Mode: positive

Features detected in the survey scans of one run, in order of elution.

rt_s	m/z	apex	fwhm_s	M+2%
48	1330.369	9.3e1	3	-
48	1260.399	9.0e1	2	-
48	1336.363	9.0e1	3	-
48	1198.432	8.7e1	4	-
48	1346.344	8.6e1	3	-
48	1398.339	8.6e1	4	-
48	1340.350	8.4e1	3	-
48	1383.342	7.9e1	3	-
48	1456.306	7.9e1	5	-
48	1257.398	7.7e1	4	-
48	1085.462	7.7e1	4	-
48	1158.436	7.5e1	2	-
48	1422.326	7.5e1	3	-
48	1412.331	7.4e1	4	-
48	1472.291	6.9e1	3	-
48	1126.451	1.0e2	3	-
48	1292.379	9.9e1	4	-
48	1164.453	9.6e1	3	-
48	358.829	9.3e1	2	-
48	1468.307	8.5e1	2	-
48	1253.411	7.7e1	4	-
48	1307.380	7.6e1	3	-
48	1418.334	7.6e1	3	-
48	1221.407	7.1e1	2	-
48	1438.313	7.0e1	5	-
49	1354.359	8.4e1	4	-
49	1299.380	8.1e1	3	-
49	1079.489	7.0e1	5	-
49	1254.398	9.8e1	5	-
49	1135.462	9.2e1	4	-
49	1337.377	9.0e1	4	-
49	1155.447	8.5e1	4	-
49	1137.443	7.9e1	5	-
50	893.587	9.5e1	4	-
50	322.968	9.3e1	4	-
50	921.497	8.6e1	4	-
50	1113.473	8.2e1	5	-
50	517.694	9.8e1	5	-
50	618.642	7.1e1	4	-
50	916.622	5.0e1	3	-
